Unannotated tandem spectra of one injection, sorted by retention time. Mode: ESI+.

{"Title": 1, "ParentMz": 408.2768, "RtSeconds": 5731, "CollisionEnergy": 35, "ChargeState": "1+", "productMz": [391.3813, 390.1672, 376.6566, 372.9324, 371.8945, 365.8995, 361.4062, 359.1509, 355.0076, 342.9900, 341.0964, 328.3431, 305.0685, 265.0182, 251.2480, 238.9882, 236.1400, 233.0523, 231.0558, 198.9990, 179.1021, 175.9253, 170.9979, 158.9849, 152.1302, 150.9014], "abundance": [548, 999, 138, 470, 72, 65, 79, 843, 140, 230, 732, 79, 147, 52, 209, 81, 127, 67, 132, 107, 98, 91, 186, 111, 52, 242]}

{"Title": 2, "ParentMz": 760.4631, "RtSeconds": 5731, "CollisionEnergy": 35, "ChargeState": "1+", "productMz": [711.2784], "abundance": [999]}

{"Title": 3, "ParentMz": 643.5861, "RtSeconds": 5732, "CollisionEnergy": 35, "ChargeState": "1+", "productMz": [625.1191, 612.4701, 583.5690, 543.3350, 423.3201, 408.9945, 372.0864, 188.9562], "abundance": [434, 335, 260, 999, 538, 955, 197, 238]}

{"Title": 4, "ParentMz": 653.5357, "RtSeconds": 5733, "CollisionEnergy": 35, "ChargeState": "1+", "productMz": [646.8802, 637.1251, 635.6667, 622.6107, 609.4119, 600.2123, 573.1874, 565.4435, 543.5823, 531.4410, 527.3192, 471.5691, 416.0338, 403.2520, 401.4391, 387.4577, 385.2176, 383.3381, 345.0685], "abundance": [105, 54, 999, 83, 45, 71, 371, 98, 131, 44, 49, 132, 103, 93, 131, 59, 49, 97, 113]}

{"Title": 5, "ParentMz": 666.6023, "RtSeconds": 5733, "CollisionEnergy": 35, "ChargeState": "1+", "productMz": [649.2252, 556.1225, 500.2792, 393.0324, 333.1436, 283.1714], "abundance": [999, 212, 279, 197, 584, 428]}

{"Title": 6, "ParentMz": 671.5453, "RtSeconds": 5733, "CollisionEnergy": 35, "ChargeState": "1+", "productMz": [653.4600, 635.5020, 625.6572, 485.8047, 444.3632, 419.3855, 401.7526, 348.9189, 265.3341, 237.0123], "abundance": [999, 77, 99, 155, 72, 224, 51, 42, 218, 46]}

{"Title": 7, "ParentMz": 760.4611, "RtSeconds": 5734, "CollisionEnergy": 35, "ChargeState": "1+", "productMz": [743.3813, 742.2867, 724.1135, 699.0859, 655.4575, 639.7564, 535.4273, 505.3557, 447.5460, 445.3130, 417.4515, 397.0213, 373.4162, 282.2675, 251.1549], "abundance": [999, 81, 92, 61, 79, 123, 127, 154, 49, 44, 48, 48, 76, 45, 97]}

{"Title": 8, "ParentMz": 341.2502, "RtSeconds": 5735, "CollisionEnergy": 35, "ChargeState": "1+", "productMz": [323.3549, 284.9973, 220.7912, 216.9256, 210.8841, 169.0807, 141.1179, 135.0812], "abundance": [999, 67, 51, 46, 62, 43, 63, 63]}

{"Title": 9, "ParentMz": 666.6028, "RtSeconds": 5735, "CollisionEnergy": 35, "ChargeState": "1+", "productMz": [649.4341, 648.1020, 639.2029, 620.8332, 609.0746, 568.2415, 557.2867, 455.1353, 400.2728, 311.1324, 238.2378], "abundance": [999, 229, 265, 598, 593, 123, 210, 392, 173, 364, 331]}

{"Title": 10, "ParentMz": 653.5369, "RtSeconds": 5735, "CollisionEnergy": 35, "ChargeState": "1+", "productMz": [635.6919, 617.5919, 606.2266, 571.3010, 554.9050, 541.0276, 523.4705, 507.4304, 486.2808, 445.4574, 443.6783, 389.2903, 383.2831, 337.1147, 246.8455], "abundance": [999, 96, 74, 100, 99, 96, 64, 96, 68, 93, 45, 115, 244, 84, 74]}

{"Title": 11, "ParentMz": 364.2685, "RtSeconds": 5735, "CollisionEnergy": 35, "productMz": [347.1365, 346.2421, 344.2080, 332.9225, 328.9211, 327.8941, 319.7832, 319.0159, 318.0498, 315.1432, 275.2959, 250.2776, 215.0549, 213.1594, 203.0148, 199.0993, 192.9806, 189.1834, 179.1334, 170.8126, 147.0405, 129.0044, 123.1308, 112.8738], "abundance": [660, 999, 57, 232, 655, 298, 89, 89, 350, 182, 287, 260, 136, 178, 73, 99, 314, 73, 146, 70, 293, 110, 356, 105]}

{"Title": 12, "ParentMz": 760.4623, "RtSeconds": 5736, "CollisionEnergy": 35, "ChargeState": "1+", "productMz": [743.1882, 639.4348, 634.5876, 498.4390, 372.9520], "abundance": [999, 123, 246, 300, 114]}

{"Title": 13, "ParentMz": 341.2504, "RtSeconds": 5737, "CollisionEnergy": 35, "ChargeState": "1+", "productMz": [323.3101, 295.2947, 211.0167, 197.0022, 156.9529], "abundance": [999, 40, 72, 69, 50]}

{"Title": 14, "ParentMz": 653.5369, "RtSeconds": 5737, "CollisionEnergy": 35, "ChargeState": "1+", "productMz": [635.7030, 623.2894, 579.3585, 471.5699, 445.1468, 438.9114, 429.4357, 414.0300, 406.8054, 403.3809, 383.3812, 345.3946, 327.2054, 265.1090, 203.1200], "abundance": [999, 66, 48, 63, 49, 45, 69, 41, 66, 61, 47, 49, 58, 70, 45]}

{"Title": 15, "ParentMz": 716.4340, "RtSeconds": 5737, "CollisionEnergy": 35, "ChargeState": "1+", "productMz": [699.2764, 648.7010, 611.9066, 611.2075, 595.1801, 290.2272, 246.0175], "abundance": [999, 58, 132, 160, 280, 75, 131]}

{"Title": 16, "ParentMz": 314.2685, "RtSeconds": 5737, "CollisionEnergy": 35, "productMz": [297.2328, 296.2003, 272.2250, 265.1426, 230.1575, 135.9492], "abundance": [999, 330, 46, 57, 68, 60]}

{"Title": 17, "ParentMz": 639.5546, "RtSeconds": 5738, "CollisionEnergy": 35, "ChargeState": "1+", "productMz": [621.8026, 616.4639, 611.7946, 430.0906, 388.9237, 387.3025, 369.1141, 343.0121, 341.0858, 311.3546, 263.3236, 244.1455, 205.0117], "abundance": [212, 57, 334, 197, 999, 132, 89, 130, 248, 253, 172, 106, 130]}

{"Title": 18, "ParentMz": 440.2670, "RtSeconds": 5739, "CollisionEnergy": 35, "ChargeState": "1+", "productMz": [422.3087, 373.4572, 353.1573, 297.2964, 212.8663, 191.0777, 146.9490], "abundance": [999, 222, 253, 197, 111, 409, 532]}

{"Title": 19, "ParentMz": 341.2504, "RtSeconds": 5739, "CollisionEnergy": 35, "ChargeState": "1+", "productMz": [323.2947, 305.2551, 202.9044, 189.1010, 187.2334, 168.9046, 142.9879], "abundance": [999, 53, 50, 65, 55, 40, 115]}

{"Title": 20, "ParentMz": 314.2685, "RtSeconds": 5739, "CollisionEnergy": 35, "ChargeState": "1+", "productMz": [297.0638, 296.2821, 221.2368, 198.0534], "abundance": [999, 259, 110, 53]}

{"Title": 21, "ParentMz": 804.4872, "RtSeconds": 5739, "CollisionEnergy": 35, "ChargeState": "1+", "productMz": [787.2225, 768.0195, 745.1884, 683.0927, 677.4924, 463.1806, 456.2911, 445.2077, 373.3481, 326.9203, 311.1432, 277.1209], "abundance": [999, 90, 59, 75, 61, 57, 51, 45, 54, 48, 50, 41]}

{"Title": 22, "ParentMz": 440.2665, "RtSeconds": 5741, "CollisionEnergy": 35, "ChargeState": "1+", "productMz": [425.4489, 422.1208, 421.1061, 404.7706, 395.0482, 394.3121, 391.1225, 389.0905, 386.8355, 385.7531, 379.4010, 375.2856, 369.4403, 365.3208, 364.1991, 353.2169, 351.1132, 297.3052, 294.9033, 277.2695, 243.2096, 212.8937, 202.9257, 194.9889, 163.1188, 147.0542, 136.9701, 135.1621], "abundance": [58, 999, 120, 161, 84, 59, 112, 49, 95, 86, 52, 155, 119, 102, 59, 117, 120, 101, 73, 63, 57, 128, 64, 45, 70, 127, 45, 68]}

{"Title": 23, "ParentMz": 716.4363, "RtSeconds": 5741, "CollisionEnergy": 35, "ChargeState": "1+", "productMz": [699.1990, 687.8884, 657.2050, 595.3694, 552.6218, 507.5213, 489.1699, 465.6797, 425.1437, 375.2687, 371.0579, 355.0948, 321.0730, 268.9315, 265.0601], "abundance": [999, 99, 42, 280, 67, 48, 48, 42, 72, 228, 62, 126, 62, 115, 115]}

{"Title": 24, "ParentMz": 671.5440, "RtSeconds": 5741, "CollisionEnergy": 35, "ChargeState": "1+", "productMz": [653.5386, 628.4587, 624.4991, 623.0388, 541.5948, 449.2565, 317.2373, 269.9070, 247.2014, 196.2493], "abundance": [999, 73, 60, 53, 203, 237, 46, 146, 196, 40]}

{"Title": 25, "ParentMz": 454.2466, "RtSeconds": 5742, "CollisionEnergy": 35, "productMz": [439.3044, 437.1310, 436.3601, 423.4145, 418.7058, 401.2101, 396.4100, 394.2746, 387.2812, 370.9124, 363.8200, 360.4200, 354.1665, 353.4091, 314.2777, 277.1520, 259.2183, 257.2798, 231.2751, 227.1973, 222.1812, 188.7786, 171.0123, 165.1556, 161.1239, 159.0408, 155.1604, 152.9859], "abundance": [412, 250, 999, 189, 852, 803, 203, 331, 203, 245, 425, 659, 190, 722, 385, 198, 189, 231, 238, 337, 255, 428, 349, 191, 282, 592, 184, 404]}

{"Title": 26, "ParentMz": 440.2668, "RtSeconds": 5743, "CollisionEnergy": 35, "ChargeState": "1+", "productMz": [425.3625, 423.4129, 422.3659, 421.5088, 420.7022, 409.4198, 408.3018, 404.8256, 396.1636, 390.9987, 388.7445, 386.9111, 385.9735, 376.0347, 369.2911, 353.6730, 352.2522, 346.3027, 295.2490, 281.2828, 271.1624, 263.2960, 230.9822, 207.2166, 184.9069, 175.0743, 173.1342, 149.0446], "abundance": [208, 93, 999, 208, 54, 55, 98, 214, 57, 143, 52, 245, 67, 132, 62, 85, 57, 64, 52, 127, 56, 66, 89, 113, 59, 62, 233, 64]}

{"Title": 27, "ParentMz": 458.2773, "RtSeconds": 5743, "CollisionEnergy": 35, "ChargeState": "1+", "productMz": [441.1680, 440.3520, 409.1518, 365.3375, 355.1620, 231.2645, 209.0860, 199.1176, 177.0279, 171.8925, 140.8869], "abundance": [999, 384, 158, 46, 53, 55, 120, 62, 45, 66, 63]}

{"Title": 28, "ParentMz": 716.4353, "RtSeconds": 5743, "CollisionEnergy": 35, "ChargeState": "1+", "productMz": [699.1065, 662.9166, 628.0096, 595.1982, 518.6064, 419.2762, 220.9452], "abundance": [999, 331, 224, 301, 401, 264, 154]}

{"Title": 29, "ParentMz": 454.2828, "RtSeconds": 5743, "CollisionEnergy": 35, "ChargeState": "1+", "productMz": [437.2997, 436.1212, 422.8547, 419.3396, 416.1535, 412.3019, 404.7196, 394.7166, 364.0215, 316.9739, 302.9664, 260.2802, 259.1842, 241.0243, 221.1406, 195.2117, 193.0748, 165.0860], "abundance": [571, 726, 140, 236, 286, 223, 70, 999, 216, 114, 191, 82, 336, 439, 63, 171, 165, 108]}

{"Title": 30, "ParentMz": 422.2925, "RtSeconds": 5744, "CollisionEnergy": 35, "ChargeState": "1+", "productMz": [405.0770, 404.0385, 394.1030, 387.4289, 378.2536, 338.9776, 313.1447, 279.2006, 265.3203, 253.1919, 251.1425, 247.3016, 203.1799, 120.8332], "abundance": [432, 341, 137, 265, 314, 146, 406, 127, 999, 303, 232, 117, 99, 516]}

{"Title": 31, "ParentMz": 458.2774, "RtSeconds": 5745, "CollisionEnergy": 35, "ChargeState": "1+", "productMz": [441.3218, 440.3054, 439.4812, 422.2758, 345.8584, 316.2397, 187.0478], "abundance": [999, 170, 84, 57, 65, 46, 59]}

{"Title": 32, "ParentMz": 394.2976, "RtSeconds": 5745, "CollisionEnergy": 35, "productMz": [347.7593, 341.2512, 337.8539, 336.0943, 187.0371], "abundance": [475, 789, 413, 999, 608]}

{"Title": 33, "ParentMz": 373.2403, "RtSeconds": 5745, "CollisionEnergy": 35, "productMz": [364.7827, 356.0633, 355.0365, 341.3566, 313.3081, 310.8788, 283.1835, 281.1354, 279.1905, 265.2050, 251.1320, 243.1320, 211.1135, 168.8805, 165.1975, 147.0311, 132.9614, 130.9610, 115.0123], "abundance": [109, 256, 999, 162, 78, 109, 141, 524, 410, 77, 115, 153, 148, 194, 77, 122, 237, 160, 282]}

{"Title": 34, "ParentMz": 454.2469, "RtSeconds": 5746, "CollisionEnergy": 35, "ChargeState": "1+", "productMz": [435.9318, 408.2479, 405.3601, 401.2475, 398.0952, 395.3568, 387.3508, 377.2322, 369.2366, 364.0793, 344.3531, 307.8075, 281.2876, 255.0487, 221.1254, 191.1665, 174.0378, 158.8188], "abundance": [999, 856, 482, 613, 198, 471, 186, 380, 172, 894, 320, 736, 577, 134, 184, 250, 516, 186]}

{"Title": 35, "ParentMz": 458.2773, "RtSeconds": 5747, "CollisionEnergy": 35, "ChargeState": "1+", "productMz": [441.2786, 440.2566, 429.4182, 428.1057, 427.3017, 417.1938, 408.9192, 389.2556, 315.1749, 195.0504, 181.0986, 136.9594], "abundance": [999, 506, 75, 50, 96, 92, 264, 177, 358, 82, 155, 46]}

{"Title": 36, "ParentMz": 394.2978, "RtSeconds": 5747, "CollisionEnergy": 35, "productMz": [367.0630, 358.9757, 345.4175, 342.2948, 340.8665, 331.0708], "abundance": [515, 999, 434, 173, 567, 173]}

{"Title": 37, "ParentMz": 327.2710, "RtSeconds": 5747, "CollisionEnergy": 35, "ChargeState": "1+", "productMz": [311.2880, 310.2695, 297.2173, 279.0146, 254.1592, 128.9326], "abundance": [54, 999, 466, 69, 65, 52]}

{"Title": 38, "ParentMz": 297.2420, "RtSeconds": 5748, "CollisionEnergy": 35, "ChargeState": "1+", "productMz": [281.9586, 280.2681, 240.2261, 227.1780, 198.2235, 172.0167], "abundance": [54, 999, 161, 47, 61, 49]}

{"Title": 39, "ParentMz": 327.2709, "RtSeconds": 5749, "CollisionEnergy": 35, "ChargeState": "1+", "productMz": [310.2194, 297.1422, 279.1590, 250.0831, 227.0926, 148.1467], "abundance": [999, 251, 168, 75, 104, 87]}

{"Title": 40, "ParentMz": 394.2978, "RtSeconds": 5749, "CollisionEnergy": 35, "productMz": [363.0482, 359.0959, 355.8274, 353.4137, 352.2723, 311.1010, 307.9229, 275.3039, 251.2106, 247.1086, 243.2300, 133.1420], "abundance": [990, 635, 294, 374, 169, 611, 632, 468, 999, 156, 517, 237]}

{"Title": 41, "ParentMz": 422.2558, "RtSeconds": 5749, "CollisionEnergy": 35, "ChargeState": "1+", "productMz": [405.2002, 404.0778, 391.3001, 375.3747, 372.9444, 367.8869, 348.1304, 319.1597, 299.3552, 236.0114, 229.1001, 221.2238, 169.0208, 143.0557], "abundance": [103, 285, 217, 999, 955, 231, 180, 512, 103, 182, 217, 385, 242, 77]}

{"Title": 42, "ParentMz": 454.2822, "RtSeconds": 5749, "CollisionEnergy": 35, "productMz": [437.4065, 436.4831, 435.7784, 419.2655, 413.9044, 413.1526, 410.0802, 409.1837, 402.3886, 400.4278, 399.7291, 393.2326, 391.3989, 380.6596, 366.0813, 364.9591, 363.6811, 362.3154, 359.7226, 322.9315, 320.1231, 283.0274, 252.2009, 239.0024, 231.2353, 229.0129, 194.9761, 169.1327], "abundance": [458, 999, 870, 423, 180, 356, 324, 290, 271, 453, 271, 196, 189, 511, 174, 992, 506, 285, 579, 197, 225, 328, 178, 281, 244, 103, 465, 188]}

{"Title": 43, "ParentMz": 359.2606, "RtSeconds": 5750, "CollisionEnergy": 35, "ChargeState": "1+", "productMz": [341.3608, 251.2830, 247.2374], "abundance": [999, 293, 73]}

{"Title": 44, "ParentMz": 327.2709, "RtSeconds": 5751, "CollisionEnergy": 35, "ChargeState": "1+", "productMz": [311.1393, 310.2288, 297.2138, 292.1886, 279.1930, 250.2046, 249.1996, 214.1069, 130.0053], "abundance": [49, 999, 310, 46, 209, 47, 60, 60, 56]}

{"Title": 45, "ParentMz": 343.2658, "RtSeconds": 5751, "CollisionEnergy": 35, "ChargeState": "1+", "productMz": [325.2222], "abundance": [999]}

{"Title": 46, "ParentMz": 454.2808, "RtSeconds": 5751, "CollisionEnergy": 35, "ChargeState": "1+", "productMz": [436.3843, 418.9126, 418.0400, 414.1174, 413.1504, 409.4978, 400.7278, 393.3511, 391.1190, 386.7537, 385.3715, 374.4394, 311.7535, 308.8984, 297.2343, 295.1846, 289.0638, 267.3065, 241.1053, 223.2598, 187.1810, 181.1184, 170.8643, 140.9612], "abundance": [999, 460, 309, 139, 163, 67, 116, 77, 130, 94, 143, 72, 41, 228, 90, 140, 185, 42, 267, 86, 256, 145, 67, 251]}

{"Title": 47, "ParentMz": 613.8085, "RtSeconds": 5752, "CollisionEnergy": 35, "productMz": [596.1744, 595.1636, 539.4172, 519.4922, 509.4726, 418.2617, 359.2388, 358.3098, 357.0392, 269.8638, 267.1307], "abundance": [662, 563, 332, 450, 208, 490, 999, 263, 759, 167, 539]}

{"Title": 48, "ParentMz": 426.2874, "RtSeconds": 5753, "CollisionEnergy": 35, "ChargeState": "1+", "productMz": [408.4634, 407.8628, 394.9010, 327.6650, 299.2717, 281.3058, 197.1302, 191.0372, 170.9352, 168.9178, 161.1760, 138.9205, 133.1003], "abundance": [360, 794, 181, 325, 538, 999, 228, 90, 99, 106, 197, 74, 91]}

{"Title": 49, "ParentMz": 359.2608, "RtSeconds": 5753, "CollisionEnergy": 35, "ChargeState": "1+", "productMz": [341.2307, 265.2503, 251.2367], "abundance": [999, 139, 461]}

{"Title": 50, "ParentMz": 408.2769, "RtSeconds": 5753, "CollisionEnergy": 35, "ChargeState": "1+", "productMz": [397.7844, 390.2083, 373.2899, 372.2957, 363.3119, 357.0830, 341.2217, 337.1785, 316.1453, 278.1101, 251.3104, 218.9739, 211.1696, 197.2063, 171.0119, 159.0431, 133.0423, 117.0007], "abundance": [104, 999, 368, 501, 391, 161, 108, 227, 332, 227, 283, 330, 182, 114, 236, 85, 95, 108]}

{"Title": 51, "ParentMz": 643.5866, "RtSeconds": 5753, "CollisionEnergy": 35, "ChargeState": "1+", "productMz": [626.6733, 625.5797, 624.7913, 612.2657, 607.7983, 597.5524, 579.1089, 567.6475, 554.9177, 545.7570, 543.4259, 523.5394, 518.8481, 507.3885, 481.5045, 467.3873, 459.2711, 457.3049, 452.8073, 431.0231, 415.4926, 408.8152, 396.9651, 372.1965, 295.2162, 286.2430, 224.8074, 223.1825], "abundance": [87, 999, 298, 210, 237, 200, 60, 222, 136, 82, 105, 173, 46, 110, 78, 210, 65, 255, 43, 119, 182, 109, 200, 341, 73, 308, 50, 118]}

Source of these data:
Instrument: LTQ-FT (Thermo Fisher Scientific)
Sample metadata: blank injection
Title: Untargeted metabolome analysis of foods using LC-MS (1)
